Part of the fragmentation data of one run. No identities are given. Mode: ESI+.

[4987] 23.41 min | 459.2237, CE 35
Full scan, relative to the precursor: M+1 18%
very strong | 441.077
strong | 287.970, 296.971, 306.298, 399.133, 413.181, 415.092, 423.095, 427.047, 443.032, 444.009
medium | 208.047, 217.158, 243.116, 246.955, 270.224, 280.251, 290.354, 309.339, 311.190, 328.284, 349.913, 371.075, 373.060, 398.235, 400.431, 404.015, 416.863, 417.488, 429.148, 431.429, 435.153, 442.333, 445.127
weak | 283.053, 403.070

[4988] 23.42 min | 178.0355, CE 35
very strong | 146.099
strong | 157.105, 160.192, 169.867
medium | 88.041, 107.036, 121.099, 135.038, 137.054, 149.052, 150.148, 161.953, 162.898, 165.960
weak | 91.122, 96.080, 118.902, 120.154, 147.926, 157.873, 167.919

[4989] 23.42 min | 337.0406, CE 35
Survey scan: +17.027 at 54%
very strong | 320.981
medium | 123.051, 253.168, 318.352, 321.982
weak | 163.110, 319.284, 323.103

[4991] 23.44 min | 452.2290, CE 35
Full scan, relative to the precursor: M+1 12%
very strong | 288.159
strong | 270.220
medium | 144.166
weak | 252.223

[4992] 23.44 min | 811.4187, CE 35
very strong | 680.484, 736.343, 737.079
strong | 666.078, 679.851, 788.154
medium | 308.194, 681.483, 722.689, 727.671, 728.457, 737.974, 789.219, 793.241, 793.950, 799.146, 801.750
weak | 279.275, 438.794, 456.268, 478.372, 538.347, 609.372, 667.018, 671.260, 758.713, 765.228, 768.312, 782.370, 785.287, 786.227, 794.897, 800.063

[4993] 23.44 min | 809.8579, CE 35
very strong | 679.843, 736.360
medium | 665.798, 722.418, 781.739, 787.861, 793.156, 798.542
weak | 279.045, 308.191, 727.329, 727.981, 757.805, 774.095, 775.071, 780.443, 794.399

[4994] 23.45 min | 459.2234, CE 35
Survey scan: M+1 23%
very strong | 440.461, 441.321
strong | 259.144, 288.197, 306.161, 399.287, 412.986, 413.868, 414.964, 426.937, 442.200, 443.085
medium | 176.961, 233.243, 236.194, 248.927, 281.145, 327.307, 339.051, 341.147, 354.910, 359.307, 372.242, 378.151, 382.031, 397.246, 401.349, 419.213, 423.228, 428.371, 429.057, 430.268, 431.445, 432.398, 444.138, 444.821

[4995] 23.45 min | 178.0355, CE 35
very strong | 145.995, 160.014, 168.858
strong | 88.109, 150.190
medium | 105.142, 108.075, 113.972, 121.135, 136.078, 136.882, 149.153, 160.990
weak | 54.991, 116.964, 129.016, 142.168, 158.056

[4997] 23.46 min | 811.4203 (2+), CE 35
very strong | 736.621
strong | 680.103
medium | 666.040, 680.967, 722.382, 723.139, 727.771, 737.537, 787.957, 788.631, 793.329, 801.987, 978.620, 987.612, 1042.568, 1047.215, 1065.548, 1164.573, 1165.548, 1221.644
weak | 308.171, 538.368, 666.930, 794.322, 799.138, 949.956, 981.949, 988.450, 994.578, 995.484, 1036.818, 1043.230, 1048.018, 1066.634, 1166.588, 1222.658

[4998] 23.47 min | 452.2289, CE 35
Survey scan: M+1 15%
very strong | 288.227
strong | 270.190
medium | 252.147

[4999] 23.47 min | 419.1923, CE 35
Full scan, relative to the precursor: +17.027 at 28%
very strong | 257.138, 317.082, 375.187, 377.138, 401.285
strong | 275.229, 403.126
medium | 169.216, 191.007, 199.053, 205.014, 213.077, 215.099, 227.115, 261.307, 272.914, 277.057, 295.260, 299.183, 332.938, 338.208, 341.289, 342.844, 345.050, 359.102, 364.095, 368.143, 374.159, 378.266, 386.155, 389.313, 396.168, 397.178, 402.136, 404.073, 409.903

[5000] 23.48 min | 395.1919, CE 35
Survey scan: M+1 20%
very strong | 377.039, 378.901, 379.939
strong | 339.102, 380.993
medium | 161.048, 213.028, 231.147, 233.236, 313.354, 324.773, 336.990, 339.994, 349.023, 351.228, 359.332, 367.108, 370.662, 373.785
weak | 147.185, 172.936, 197.133, 199.173, 247.914, 248.994, 256.978, 285.270, 287.213, 305.225, 308.959, 310.997, 320.305, 338.082, 347.343, 361.965, 363.182

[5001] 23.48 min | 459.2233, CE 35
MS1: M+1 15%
very strong | 399.011, 427.224, 440.281, 441.209, 443.994
strong | 288.280, 297.286, 306.168, 397.223, 413.211, 415.297, 423.247, 428.231, 442.010, 442.960
medium | 233.170, 253.031, 268.227, 278.057, 299.333, 315.130, 319.259, 321.133, 325.168, 355.199, 357.101, 370.989, 371.994, 374.288, 384.949, 401.033, 426.274, 429.207, 430.112, 445.125, 457.231

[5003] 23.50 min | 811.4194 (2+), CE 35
very strong | 736.619
strong | 680.098
medium | 665.852, 666.581, 681.052, 722.676, 737.543, 788.104, 793.755, 987.508, 1042.601, 1065.474, 1164.516, 1165.519, 1221.619
weak | 308.162, 723.477, 727.749, 788.975, 792.914, 794.670, 801.711, 988.328, 994.501, 1047.585, 1066.559, 1166.547, 1222.653, 1223.778

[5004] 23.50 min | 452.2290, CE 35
very strong | 288.101
strong | 270.263
medium | 144.179, 252.145

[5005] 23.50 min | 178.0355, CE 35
very strong | 146.072
strong | 121.090, 145.031, 157.200, 160.153
medium | 121.998, 132.018, 135.034, 150.128, 165.923
weak | 67.008, 83.082, 94.980, 129.088, 134.095, 137.004, 160.986

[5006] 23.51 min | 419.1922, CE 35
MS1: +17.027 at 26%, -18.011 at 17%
very strong | 257.105, 401.109
strong | 215.217, 275.075, 298.950, 316.976, 359.173, 375.153, 377.295, 378.228, 403.111, 409.910
medium | 167.036, 201.044, 232.816, 235.132, 239.067, 241.072, 259.024, 277.235, 283.011, 305.089, 315.123, 318.840, 329.060, 341.291, 343.259, 347.341, 373.020, 374.149, 387.048, 398.343, 404.389, 405.163, 410.840, 417.169

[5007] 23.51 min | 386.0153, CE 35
very strong | 349.936, 353.041, 367.779, 370.803
strong | 354.988
medium | 338.013, 338.958
weak | 352.152

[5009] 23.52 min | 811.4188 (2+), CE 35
very strong | 680.094, 736.603
strong | 737.490
medium | 666.129, 681.027, 722.648, 788.125, 801.786, 1065.489, 1164.562, 1165.615, 1221.622, 1222.557
weak | 308.153, 439.180, 456.312, 538.244, 555.258, 667.177, 671.170, 723.593, 727.770, 789.125, 793.215, 794.046, 799.069, 978.204, 987.283, 987.924, 994.571, 1037.099, 1042.588, 1066.500, 1166.623

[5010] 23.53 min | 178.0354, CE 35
very strong | 146.118
strong | 136.112, 150.135, 157.057, 159.984, 163.100
medium | 73.106, 95.029, 109.047, 132.142, 145.160, 157.849
weak | 120.135, 134.119, 141.952, 149.040, 152.999, 170.184

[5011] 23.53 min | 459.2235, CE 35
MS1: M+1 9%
very strong | 288.233, 306.279, 440.400, 441.244, 443.099
strong | 398.844, 413.176, 426.997, 442.177
medium | 204.848, 267.200, 281.140, 289.016, 297.216, 299.258, 343.774, 353.349, 368.663, 371.083, 373.103, 377.659, 387.149, 396.961, 415.131, 416.064, 418.139, 427.737, 429.100, 431.946, 434.468, 444.031
weak | 296.159, 341.272, 400.303, 422.658, 430.972

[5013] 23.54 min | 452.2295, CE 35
very strong | 288.211
strong | 270.232
weak | 142.067, 252.190, 434.217

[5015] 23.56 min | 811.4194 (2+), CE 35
very strong | 736.586
strong | 680.122
medium | 666.098, 681.132, 723.080, 727.794, 737.525, 788.119, 793.182, 794.143, 1065.392, 1164.653, 1165.597, 1221.542
weak | 308.315, 421.218, 439.179, 657.691, 666.855, 722.305, 780.392, 789.085, 801.732, 987.599, 994.504, 995.532, 1042.743, 1066.529, 1166.590, 1222.574, 1223.711

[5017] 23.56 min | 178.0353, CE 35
very strong | 146.042
strong | 157.157, 160.171
medium | 88.093, 107.109, 121.985, 136.120, 136.957, 149.148, 150.080, 165.859, 170.222
weak | 82.022, 91.006, 97.111, 131.842, 148.053, 155.122, 159.068, 164.963

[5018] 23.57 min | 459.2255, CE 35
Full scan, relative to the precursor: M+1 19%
very strong | 288.150, 306.183
strong | 398.925, 415.149, 427.030, 441.370, 443.036
medium | 211.237, 231.130, 245.062, 251.177, 265.282, 270.021, 297.304, 321.309, 329.257, 359.881, 371.039, 397.153, 401.395, 403.177, 417.272, 423.218, 426.143, 442.384, 444.244
weak | 267.085, 279.146, 289.150, 307.319, 335.301, 337.243, 367.175, 368.350, 431.255, 432.461

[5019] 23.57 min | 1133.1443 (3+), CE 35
very strong | 1085.450, 1088.980, 1094.992, 1107.694
strong | 1012.706, 1070.480, 1078.648, 1079.597, 1086.402, 1089.823, 1094.271, 1108.660, 1118.433, 1484.245, 1499.837, 1559.556, 1641.022, 1641.927
medium | 1040.474, 1044.860, 1051.765, 1084.527, 1095.754, 1101.869, 1109.525, 1112.281, 1360.928, 1483.322, 1485.342, 1560.476, 1565.129, 1566.396, 1575.883, 1584.455, 1585.416, 1619.488

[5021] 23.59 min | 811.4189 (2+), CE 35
very strong | 680.520, 736.300, 737.063
strong | 679.834, 722.632, 788.111, 1164.596
medium | 308.275, 666.130, 727.786, 789.002, 793.157, 794.058, 801.707, 987.624, 994.481, 1042.677, 1065.526, 1066.579, 1165.570, 1221.571, 1222.640
weak | 421.282, 456.175, 538.315, 609.522, 666.956, 681.440, 723.519, 738.009, 779.222, 780.314, 781.939, 795.234, 995.576, 1166.703

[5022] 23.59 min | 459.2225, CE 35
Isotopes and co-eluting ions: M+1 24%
very strong | 288.252, 306.260, 427.177, 441.222
strong | 270.089, 297.123, 398.992, 415.351, 440.344, 443.055
medium | 144.189, 205.043, 243.220, 266.769, 276.157, 277.823, 279.039, 286.073, 289.326, 309.049, 314.978, 341.196, 370.665, 373.022, 380.146, 400.956, 412.981, 414.689, 416.900, 429.349, 431.207, 432.178, 442.156, 444.038, 445.139, 449.777

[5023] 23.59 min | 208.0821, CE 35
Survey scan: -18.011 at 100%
very strong | 192.044
medium | 138.078, 151.176, 191.116, 193.053, 194.046
weak | 133.029, 134.063, 152.104, 162.152, 166.200, 180.083, 190.205, 198.793

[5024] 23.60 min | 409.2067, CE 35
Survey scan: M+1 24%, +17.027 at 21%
very strong | 381.195, 390.890, 393.093
strong | 246.950, 363.143, 364.817, 387.734
medium | 177.101, 215.125, 230.810, 245.099, 253.254, 272.022, 275.144, 292.103, 295.838, 302.713, 304.201, 322.249, 323.248, 328.093, 338.198, 343.009, 349.114, 353.409, 364.017, 373.308, 374.025, 377.366, 378.115, 380.246, 382.409, 386.070, 394.172, 395.348, 400.047

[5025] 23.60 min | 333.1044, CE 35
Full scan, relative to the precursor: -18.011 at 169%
very strong | 315.039, 317.965
strong | 199.238, 213.076, 287.135, 305.184
medium | 128.992, 217.856, 221.078, 242.778, 249.180, 269.149, 273.214, 273.825, 276.996, 283.290, 288.057, 289.148, 291.001, 296.262, 302.985, 303.958, 306.940, 308.038, 311.105, 317.171, 328.131, 330.120
weak | 209.015, 215.131, 217.018, 223.087, 247.019, 292.080, 296.995, 319.132

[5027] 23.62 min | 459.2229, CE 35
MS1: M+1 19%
very strong | 288.180, 306.239, 440.243
strong | 175.109, 399.021, 427.064, 441.066, 442.925
medium | 193.060, 270.163, 271.207, 285.074, 289.021, 297.178, 335.407, 340.858, 394.374, 401.054, 413.307, 415.327, 417.328, 431.265, 444.047, 445.296
weak | 135.005, 152.977, 219.046, 266.170, 280.081, 291.194, 307.157, 331.381, 343.226, 355.156, 373.143, 387.038

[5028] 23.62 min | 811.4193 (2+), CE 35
very strong | 736.593
strong | 680.107
medium | 666.064, 680.988, 722.430, 723.095, 737.520, 788.110, 789.044, 793.175, 801.747, 1065.497, 1164.547, 1165.544, 1221.580
weak | 308.281, 727.732, 794.185, 987.448, 994.460, 1042.959, 1066.545, 1166.530, 1222.621, 1358.692

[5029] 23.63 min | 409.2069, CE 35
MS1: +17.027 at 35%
very strong | 387.883, 392.998
strong | 231.024, 293.027, 336.929, 365.128, 366.123, 381.044, 392.139, 394.100, 395.148
medium | 122.918, 195.006, 198.957, 209.118, 216.079, 218.910, 227.033, 241.895, 290.980, 314.106, 317.327, 322.938, 338.214, 346.946, 349.299, 350.284, 361.069, 363.384, 367.777, 372.280, 373.242, 377.190, 378.257, 391.331, 400.874

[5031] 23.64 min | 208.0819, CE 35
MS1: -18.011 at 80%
very strong | 192.015
medium | 190.030, 191.000, 193.144, 194.029
weak | 133.022, 138.162, 149.092, 151.105, 152.190, 166.193, 180.059

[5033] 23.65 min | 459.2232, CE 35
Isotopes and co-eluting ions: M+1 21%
very strong | 288.102, 306.221, 440.378, 441.303
strong | 289.161
medium | 193.031, 210.974, 270.304, 297.218, 304.158, 307.107, 329.327, 360.677, 387.043, 399.129, 411.165, 412.815, 423.296, 427.058, 442.504, 443.136
weak | 133.119, 248.764, 250.031, 253.156, 267.155, 326.714, 355.054, 363.869, 369.153, 373.179, 400.308, 417.726, 425.001, 427.977, 431.367

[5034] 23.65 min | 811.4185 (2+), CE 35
very strong | 679.873, 680.634, 736.308, 737.001
strong | 722.654, 788.124, 1164.554, 1165.604
medium | 308.215, 665.888, 666.693, 727.695, 737.912, 788.921, 793.220, 794.110, 801.696, 994.440, 1065.452, 1066.550, 1166.673, 1221.575, 1222.552
weak | 439.099, 456.268, 538.345, 555.339, 728.562, 789.692, 978.544, 987.460, 988.192, 995.519, 1042.569, 1067.500, 1223.628

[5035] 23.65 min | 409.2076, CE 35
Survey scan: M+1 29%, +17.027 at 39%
very strong | 381.245, 387.684, 391.160, 393.095
strong | 336.200, 349.143, 365.044, 379.147
medium | 142.127, 201.908, 219.013, 229.235, 235.137, 294.877, 304.911, 307.204, 323.086, 335.125, 337.067, 348.080, 350.424, 351.226, 353.150, 360.967, 363.119, 373.050, 377.402, 378.211, 394.107
weak | 208.239, 227.144, 273.108, 313.083, 345.207, 386.020, 398.365

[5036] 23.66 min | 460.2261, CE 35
very strong | 441.919
strong | 428.866
medium | 427.007, 443.957
weak | 412.996, 445.015

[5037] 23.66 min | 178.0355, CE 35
very strong | 145.999
strong | 150.074, 157.072, 160.178
medium | 88.113, 95.133, 134.150, 135.118, 136.100, 145.190, 147.142, 163.109, 165.867
weak | 81.102, 107.103, 137.006, 158.170, 167.157, 171.086

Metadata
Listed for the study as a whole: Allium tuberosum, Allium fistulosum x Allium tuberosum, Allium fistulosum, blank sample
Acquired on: LTQ-FT (Thermo Fisher Scientific)
Run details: organism: Allium tuberosum; tissue: leaf; cultivar: Kinumidori
Data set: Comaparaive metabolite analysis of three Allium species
